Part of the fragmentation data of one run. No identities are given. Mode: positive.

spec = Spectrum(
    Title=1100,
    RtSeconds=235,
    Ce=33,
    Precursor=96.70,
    peaks={96.94: 999, 68.96: 5}
)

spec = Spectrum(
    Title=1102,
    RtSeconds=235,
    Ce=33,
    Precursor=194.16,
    peaks={167.01: 128, 165.91: 999}
)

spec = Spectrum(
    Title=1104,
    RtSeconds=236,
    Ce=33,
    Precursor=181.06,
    peaks={163.08: 267, 162.13: 67, 148.96: 49, 135.04: 237, 133.99: 999, 133.07: 758, 132.16: 88}
)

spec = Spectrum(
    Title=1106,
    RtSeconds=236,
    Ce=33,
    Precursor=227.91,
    peaks={211.10: 999, 210.35: 163, 209.10: 228, 199.05: 33, 196.03: 37, 195.05: 173, 191.17: 30, 158.87: 41}
)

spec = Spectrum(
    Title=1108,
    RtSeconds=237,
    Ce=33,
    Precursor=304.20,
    peaks={286.80: 999, 286.05: 75, 285.19: 243, 199.10: 164, 155.93: 76}
)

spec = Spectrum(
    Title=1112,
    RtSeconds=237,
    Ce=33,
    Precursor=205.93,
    peaks={188.97: 999}
)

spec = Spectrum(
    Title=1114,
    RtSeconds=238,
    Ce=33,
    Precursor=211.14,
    peaks={195.96: 39, 194.15: 260, 193.12: 999, 192.05: 265, 182.17: 39, 179.04: 187, 178.09: 126, 167.11: 39, 165.07: 58, 164.00: 61, 151.16: 55, 150.20: 89, 149.05: 410, 112.16: 39}
)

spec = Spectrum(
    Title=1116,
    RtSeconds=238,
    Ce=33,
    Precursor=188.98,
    peaks={188.97: 83, 170.98: 999}
)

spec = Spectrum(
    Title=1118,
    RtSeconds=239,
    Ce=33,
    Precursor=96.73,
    peaks={96.96: 999, 95.81: 831}
)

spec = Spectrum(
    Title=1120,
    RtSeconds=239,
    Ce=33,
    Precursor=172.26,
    peaks={155.00: 98, 153.97: 999, 153.31: 32, 137.05: 42, 108.97: 82}
)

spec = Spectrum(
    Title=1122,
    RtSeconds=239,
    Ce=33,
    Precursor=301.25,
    peaks={271.28: 95, 270.22: 50, 133.98: 815, 133.00: 999}
)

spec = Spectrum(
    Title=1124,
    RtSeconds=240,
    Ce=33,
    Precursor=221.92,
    peaks={207.16: 269, 206.26: 154, 205.12: 282, 204.12: 952, 203.16: 999, 194.18: 172, 193.19: 253, 189.93: 194, 188.96: 253, 177.04: 128, 175.94: 132, 175.17: 208, 165.17: 256, 163.02: 142}
)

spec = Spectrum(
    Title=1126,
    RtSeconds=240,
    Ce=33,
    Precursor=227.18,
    peaks={209.11: 701, 195.08: 999}
)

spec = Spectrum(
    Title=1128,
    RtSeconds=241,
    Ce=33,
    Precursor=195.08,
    peaks={162.89: 999}
)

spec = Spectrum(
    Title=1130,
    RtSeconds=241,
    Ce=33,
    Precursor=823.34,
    peaks={805.55: 688, 791.56: 323, 790.63: 270, 789.40: 248, 700.38: 553, 699.44: 398, 698.40: 787, 660.40: 637, 659.33: 505, 628.39: 372, 627.34: 588, 538.35: 999, 537.55: 382, 536.29: 357}
)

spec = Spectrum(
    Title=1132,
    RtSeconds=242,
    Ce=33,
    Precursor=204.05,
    peaks={187.03: 221, 186.11: 706, 185.06: 999, 175.17: 53, 174.21: 37, 170.92: 72, 169.12: 104, 167.98: 110, 161.10: 36, 159.07: 58, 156.98: 46}
)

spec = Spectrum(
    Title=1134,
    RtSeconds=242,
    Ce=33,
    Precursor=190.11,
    peaks={172.93: 999, 155.06: 53}
)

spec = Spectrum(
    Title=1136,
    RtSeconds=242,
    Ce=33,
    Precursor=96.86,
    peaks={96.92: 999, 69.02: 5}
)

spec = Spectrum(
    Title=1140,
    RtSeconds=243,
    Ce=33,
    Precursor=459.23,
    peaks={441.28: 85, 440.67: 51, 423.32: 161, 231.00: 33, 211.10: 999, 193.17: 392, 175.17: 268, 135.01: 148, 133.03: 40}
)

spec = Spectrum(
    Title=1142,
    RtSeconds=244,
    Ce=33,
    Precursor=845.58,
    peaks={827.51: 30, 814.51: 349, 813.52: 999, 723.52: 53, 722.52: 192, 691.38: 74, 690.43: 182, 650.40: 38}
)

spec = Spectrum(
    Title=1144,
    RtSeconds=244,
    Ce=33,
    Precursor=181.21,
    peaks={164.05: 35, 162.95: 214, 162.02: 56, 148.96: 50, 135.01: 293, 134.07: 999, 133.07: 634, 132.08: 80}
)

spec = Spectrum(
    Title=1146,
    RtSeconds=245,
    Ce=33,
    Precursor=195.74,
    peaks={181.75: 49, 179.03: 50, 178.06: 100, 177.07: 104, 167.12: 33, 163.92: 999, 162.87: 574, 135.04: 38, 134.00: 72}
)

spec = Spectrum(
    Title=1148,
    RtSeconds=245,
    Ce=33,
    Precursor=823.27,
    peaks={805.47: 330, 804.69: 295, 803.48: 246, 791.39: 165, 790.63: 117, 682.48: 112, 661.35: 261, 660.30: 567, 659.28: 999, 642.55: 101, 641.60: 120, 628.42: 226, 627.42: 320, 538.39: 292}
)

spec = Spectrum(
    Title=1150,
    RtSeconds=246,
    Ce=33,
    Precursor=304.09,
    peaks={286.85: 999, 285.45: 58, 199.18: 176}
)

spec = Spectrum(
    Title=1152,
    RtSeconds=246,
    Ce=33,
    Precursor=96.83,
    peaks={96.93: 824, 95.94: 999}
)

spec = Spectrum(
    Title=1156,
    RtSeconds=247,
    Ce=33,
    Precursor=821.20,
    peaks={803.46: 287, 789.34: 61, 659.37: 999, 641.46: 267, 627.35: 439, 583.52: 48, 303.32: 62, 285.18: 32}
)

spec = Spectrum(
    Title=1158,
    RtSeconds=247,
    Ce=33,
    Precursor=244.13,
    peaks={227.06: 999}
)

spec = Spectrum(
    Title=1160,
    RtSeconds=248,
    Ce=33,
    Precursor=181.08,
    peaks={162.92: 965, 161.93: 55, 135.12: 213, 134.04: 999, 133.06: 722, 132.10: 90}
)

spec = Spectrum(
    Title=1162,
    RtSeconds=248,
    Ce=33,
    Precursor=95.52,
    peaks={95.84: 999, 67.00: 4}
)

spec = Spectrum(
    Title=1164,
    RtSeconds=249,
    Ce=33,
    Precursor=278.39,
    peaks={234.22: 177, 233.20: 999, 205.06: 47, 191.12: 102, 155.08: 114, 149.10: 31, 116.96: 162, 105.00: 124, 90.80: 145}
)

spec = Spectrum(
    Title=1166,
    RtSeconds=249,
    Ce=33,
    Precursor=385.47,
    peaks={368.37: 159, 367.38: 386, 366.73: 72, 316.29: 227, 315.35: 999, 298.38: 159, 297.27: 805, 282.32: 87, 281.21: 469, 264.35: 113, 263.26: 634, 235.00: 31, 193.20: 82}
)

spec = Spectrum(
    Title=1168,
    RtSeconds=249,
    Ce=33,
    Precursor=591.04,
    peaks={278.31: 999, 233.18: 31}
)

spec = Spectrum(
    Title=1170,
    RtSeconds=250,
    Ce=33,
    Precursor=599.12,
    peaks={589.84: 637, 587.71: 259, 587.02: 291, 584.60: 404, 583.76: 358, 582.56: 774, 581.58: 172, 578.45: 158, 569.17: 230, 548.98: 204, 546.85: 433, 479.54: 297, 478.50: 999, 251.63: 154}
)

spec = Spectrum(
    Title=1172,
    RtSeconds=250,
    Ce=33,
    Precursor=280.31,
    peaks={235.25: 82, 234.23: 999, 233.25: 143, 205.06: 110, 204.43: 76, 192.13: 85, 156.11: 59, 149.03: 80, 117.95: 76, 116.95: 99, 106.02: 54, 105.00: 86, 91.97: 58, 90.80: 84}
)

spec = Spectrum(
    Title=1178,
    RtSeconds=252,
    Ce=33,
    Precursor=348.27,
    peaks={330.99: 999, 313.05: 111, 209.15: 72}
)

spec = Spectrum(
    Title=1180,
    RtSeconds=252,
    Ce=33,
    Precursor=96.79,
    peaks={96.86: 999, 68.95: 8}
)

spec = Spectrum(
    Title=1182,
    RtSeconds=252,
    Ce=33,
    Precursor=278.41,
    peaks={234.26: 183, 233.14: 892, 232.31: 66, 222.84: 59, 204.91: 999, 204.06: 47, 191.09: 125, 155.02: 80, 148.89: 931, 116.94: 143, 105.04: 120, 90.91: 110}
)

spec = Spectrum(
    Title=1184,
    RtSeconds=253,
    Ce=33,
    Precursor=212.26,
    peaks={195.11: 999}
)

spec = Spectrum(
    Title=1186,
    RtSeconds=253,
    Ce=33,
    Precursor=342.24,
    peaks={325.19: 999}
)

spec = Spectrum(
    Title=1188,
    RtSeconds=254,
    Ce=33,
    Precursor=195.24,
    peaks={135.03: 292, 134.05: 999, 133.13: 109}
)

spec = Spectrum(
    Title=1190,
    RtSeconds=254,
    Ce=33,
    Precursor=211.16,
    peaks={196.20: 64, 194.13: 628, 193.01: 999, 192.12: 357, 183.15: 81, 182.22: 66, 179.02: 102, 177.92: 234, 175.15: 160, 164.96: 92, 164.02: 54, 149.09: 74, 135.02: 90, 105.00: 58}
)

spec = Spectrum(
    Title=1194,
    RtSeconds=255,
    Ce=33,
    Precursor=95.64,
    peaks={95.91: 999, 94.96: 460}
)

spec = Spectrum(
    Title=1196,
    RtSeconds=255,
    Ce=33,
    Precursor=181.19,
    peaks={163.07: 200, 162.11: 54, 149.00: 41, 135.03: 253, 133.94: 999, 132.94: 703, 132.16: 96}
)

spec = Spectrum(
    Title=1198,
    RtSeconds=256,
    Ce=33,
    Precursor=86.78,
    peaks={86.91: 999, 68.96: 6}
)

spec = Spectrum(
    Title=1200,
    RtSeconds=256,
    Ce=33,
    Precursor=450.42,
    peaks={433.40: 999}
)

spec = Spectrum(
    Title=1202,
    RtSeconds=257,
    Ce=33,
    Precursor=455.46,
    peaks={443.00: 99, 438.43: 97, 437.43: 274, 436.44: 262, 412.50: 138, 411.57: 522, 385.17: 135, 374.16: 60, 367.38: 87, 328.33: 121, 327.33: 999, 311.35: 95, 309.24: 52, 246.25: 57}
)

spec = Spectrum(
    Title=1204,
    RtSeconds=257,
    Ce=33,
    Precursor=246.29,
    peaks={229.28: 172, 228.27: 999, 202.11: 56, 105.85: 147, 101.91: 120, 87.91: 145}
)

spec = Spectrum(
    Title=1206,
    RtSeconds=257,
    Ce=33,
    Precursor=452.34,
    peaks={435.41: 165, 434.43: 999}
)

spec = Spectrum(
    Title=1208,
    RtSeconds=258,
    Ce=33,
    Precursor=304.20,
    peaks={286.89: 999, 285.49: 77, 199.11: 160}
)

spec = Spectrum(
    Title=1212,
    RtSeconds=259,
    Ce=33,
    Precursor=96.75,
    peaks={97.02: 999, 68.91: 11}
)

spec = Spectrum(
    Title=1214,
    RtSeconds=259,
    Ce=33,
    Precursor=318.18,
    peaks={301.12: 61, 300.10: 118, 299.12: 100, 289.27: 33, 283.12: 919, 282.50: 111, 265.05: 999, 247.28: 610, 229.16: 33, 184.96: 737, 167.16: 61, 145.07: 150}
)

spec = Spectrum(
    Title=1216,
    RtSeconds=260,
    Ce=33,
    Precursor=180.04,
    peaks={162.95: 910, 162.12: 174, 160.95: 88, 150.96: 50, 147.91: 37, 146.82: 31, 135.09: 79, 134.05: 630, 133.07: 999, 131.99: 269}
)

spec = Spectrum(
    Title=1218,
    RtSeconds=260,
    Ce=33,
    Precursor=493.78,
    peaks={482.47: 999, 476.41: 47, 475.30: 52, 474.32: 38, 450.32: 38, 449.35: 218, 404.62: 52, 350.02: 37, 305.99: 42, 271.15: 204, 251.61: 43, 246.18: 49, 245.13: 421, 221.15: 39}
)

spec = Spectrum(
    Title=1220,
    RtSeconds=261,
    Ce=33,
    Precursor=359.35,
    peaks={318.26: 41, 317.19: 252, 316.18: 52, 314.30: 150, 313.18: 999, 312.19: 92}
)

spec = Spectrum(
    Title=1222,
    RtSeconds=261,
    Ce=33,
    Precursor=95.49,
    peaks={95.80: 999, 94.87: 603}
)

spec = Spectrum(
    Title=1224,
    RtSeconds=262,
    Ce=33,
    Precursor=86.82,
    peaks={86.80: 999, 68.97: 8}
)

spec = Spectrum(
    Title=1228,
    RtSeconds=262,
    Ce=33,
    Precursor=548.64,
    peaks={531.74: 45, 530.67: 109, 479.48: 315, 478.53: 999, 461.66: 166, 460.51: 577, 442.55: 61}
)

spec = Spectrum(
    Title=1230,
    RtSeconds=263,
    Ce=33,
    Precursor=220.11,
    peaks={202.93: 999}
)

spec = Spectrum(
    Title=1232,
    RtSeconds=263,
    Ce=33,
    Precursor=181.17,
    peaks={164.06: 33, 162.94: 277, 161.97: 52, 149.12: 36, 134.97: 284, 133.93: 999, 133.02: 680, 131.91: 74}
)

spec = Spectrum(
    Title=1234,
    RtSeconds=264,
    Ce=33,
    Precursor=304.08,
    peaks={286.87: 999, 286.18: 120, 285.28: 98, 269.11: 36, 209.05: 73, 199.24: 151, 198.60: 47}
)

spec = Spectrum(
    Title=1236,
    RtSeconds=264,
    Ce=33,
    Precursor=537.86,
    peaks={526.44: 999, 521.08: 159, 520.20: 295, 519.20: 454, 518.49: 174, 502.93: 347, 344.08: 150, 335.24: 182, 315.02: 151, 295.82: 165, 281.14: 282, 251.74: 205, 243.07: 162, 221.22: 195}
)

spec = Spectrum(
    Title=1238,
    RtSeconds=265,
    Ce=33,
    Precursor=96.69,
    peaks={96.92: 719, 95.81: 999}
)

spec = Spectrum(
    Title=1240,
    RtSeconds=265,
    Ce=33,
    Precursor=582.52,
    peaks={565.54: 289, 564.63: 751, 564.02: 95, 546.51: 30, 479.49: 160, 478.50: 689, 461.57: 248, 460.60: 999, 443.41: 89, 442.45: 402, 424.49: 30, 398.40: 38, 394.51: 31, 352.32: 37}
)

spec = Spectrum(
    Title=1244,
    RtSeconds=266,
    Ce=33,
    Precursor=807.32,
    peaks={775.42: 625, 684.41: 212, 652.45: 39, 645.39: 999, 613.45: 439, 522.44: 66, 492.31: 39}
)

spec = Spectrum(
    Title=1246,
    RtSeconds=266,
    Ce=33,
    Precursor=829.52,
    peaks={798.52: 356, 797.50: 999}
)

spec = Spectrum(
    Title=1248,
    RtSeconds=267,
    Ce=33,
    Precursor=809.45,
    peaks={777.51: 127, 776.51: 548, 775.60: 999, 685.43: 30, 684.49: 59, 652.39: 31, 646.50: 101, 645.45: 200, 614.44: 130, 613.39: 239}
)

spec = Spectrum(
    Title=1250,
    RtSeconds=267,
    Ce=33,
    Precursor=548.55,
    peaks={531.54: 166, 530.59: 396, 479.46: 214, 478.44: 699, 461.57: 318, 460.52: 999, 443.41: 102, 442.45: 386, 424.57: 48, 398.47: 42}
)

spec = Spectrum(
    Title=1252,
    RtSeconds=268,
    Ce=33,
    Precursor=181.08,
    peaks={162.97: 279, 162.06: 68, 148.99: 41, 135.05: 200, 133.93: 999, 132.98: 741, 132.02: 67}
)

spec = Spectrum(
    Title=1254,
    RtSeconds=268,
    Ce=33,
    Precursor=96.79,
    peaks={96.89: 999, 68.90: 8}
)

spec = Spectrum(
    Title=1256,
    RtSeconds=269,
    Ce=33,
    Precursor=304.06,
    peaks={286.88: 999, 285.20: 120, 199.13: 180}
)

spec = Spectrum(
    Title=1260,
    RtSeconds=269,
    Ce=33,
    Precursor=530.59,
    peaks={513.48: 210, 512.39: 446, 511.54: 85, 463.40: 68, 427.45: 199, 426.44: 958, 409.58: 248, 408.45: 999, 391.53: 66, 390.31: 160, 300.32: 33, 287.18: 39, 286.34: 111, 199.08: 40}
)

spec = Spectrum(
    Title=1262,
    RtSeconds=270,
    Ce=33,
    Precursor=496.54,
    peaks={479.51: 47, 478.56: 143, 427.59: 217, 426.48: 795, 409.37: 267, 408.36: 999, 391.46: 56, 390.51: 180, 252.31: 46}
)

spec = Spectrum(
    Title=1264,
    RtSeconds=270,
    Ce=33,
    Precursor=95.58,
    peaks={95.87: 999, 94.93: 508}
)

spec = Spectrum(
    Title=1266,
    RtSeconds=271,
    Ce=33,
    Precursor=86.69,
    peaks={86.94: 999, 68.95: 10}
)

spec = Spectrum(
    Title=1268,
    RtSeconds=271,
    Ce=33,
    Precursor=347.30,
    peaks={330.18: 999, 329.18: 205, 328.43: 52}
)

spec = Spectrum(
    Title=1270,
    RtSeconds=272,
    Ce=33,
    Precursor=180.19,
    peaks={163.05: 632, 162.00: 101, 160.98: 62, 150.95: 31, 135.15: 183, 134.09: 999, 133.04: 941, 132.07: 179}
)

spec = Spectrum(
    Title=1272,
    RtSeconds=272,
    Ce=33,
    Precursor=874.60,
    peaks={843.57: 369, 842.51: 999, 588.57: 36, 557.55: 34, 556.45: 119}
)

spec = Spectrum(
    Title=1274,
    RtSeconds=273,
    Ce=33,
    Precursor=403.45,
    peaks={386.33: 217, 385.40: 999, 384.43: 150, 359.22: 258, 358.26: 153, 357.31: 621, 356.22: 69, 314.27: 42, 313.32: 168, 235.12: 87, 234.11: 693, 216.13: 71, 208.10: 50, 190.00: 185}
)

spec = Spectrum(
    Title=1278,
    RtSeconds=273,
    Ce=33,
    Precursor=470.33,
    peaks={453.24: 999}
)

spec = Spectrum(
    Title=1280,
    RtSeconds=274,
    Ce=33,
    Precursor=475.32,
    peaks={458.35: 206, 457.28: 999, 439.56: 131, 431.45: 308, 430.51: 189, 428.15: 100, 406.41: 78, 405.56: 158, 388.51: 75, 387.80: 107, 347.28: 138, 339.48: 72, 232.41: 105, 216.33: 150}
)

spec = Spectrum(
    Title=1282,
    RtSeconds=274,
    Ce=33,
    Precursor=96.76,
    peaks={96.98: 999, 68.94: 5}
)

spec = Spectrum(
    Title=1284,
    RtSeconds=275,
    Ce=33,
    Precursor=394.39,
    peaks={377.06: 999, 209.20: 839, 191.15: 110}
)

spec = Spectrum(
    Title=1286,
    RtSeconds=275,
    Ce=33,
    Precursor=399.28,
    peaks={382.34: 150, 381.30: 392, 380.29: 266, 363.36: 138, 353.45: 110, 339.39: 222, 311.21: 125, 309.23: 153, 293.36: 350, 273.33: 144, 272.29: 655, 270.33: 142, 199.25: 114, 198.25: 999}
)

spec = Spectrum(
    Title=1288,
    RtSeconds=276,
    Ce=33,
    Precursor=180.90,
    peaks={163.00: 459, 162.03: 62, 148.89: 50, 135.06: 188, 134.10: 999, 133.10: 713, 132.02: 80}
)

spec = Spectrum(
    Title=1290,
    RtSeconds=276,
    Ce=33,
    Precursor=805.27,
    peaks={643.41: 999, 641.59: 65, 611.39: 101}
)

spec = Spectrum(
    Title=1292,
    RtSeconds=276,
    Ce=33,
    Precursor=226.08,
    peaks={209.13: 999}
)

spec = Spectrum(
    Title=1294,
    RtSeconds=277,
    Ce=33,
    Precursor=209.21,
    peaks={135.96: 57, 134.94: 402, 134.01: 999, 133.01: 283}
)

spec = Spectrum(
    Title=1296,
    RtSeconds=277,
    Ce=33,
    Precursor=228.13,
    peaks={211.06: 43, 210.06: 999}
)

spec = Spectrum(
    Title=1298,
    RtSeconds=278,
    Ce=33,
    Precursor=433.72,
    peaks={416.44: 332, 415.46: 999, 414.59: 683, 401.29: 186, 398.30: 164, 397.26: 930, 389.25: 179, 388.23: 158, 386.97: 194, 306.27: 322, 293.21: 226, 262.24: 414, 246.35: 334, 232.22: 605}
)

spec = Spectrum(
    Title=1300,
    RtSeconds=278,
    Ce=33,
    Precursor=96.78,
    peaks={96.97: 999, 68.95: 8, 54.98: 5}
)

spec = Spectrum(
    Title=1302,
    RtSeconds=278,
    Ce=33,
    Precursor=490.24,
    peaks={473.35: 999}
)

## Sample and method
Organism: Nicotiana tabacum
Run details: strain: White Burley; material: leaf; method: LC-MS positive ion mode, Thermo LTQ
Dataset: M-CMV infected Nicotiana tabacum
Repository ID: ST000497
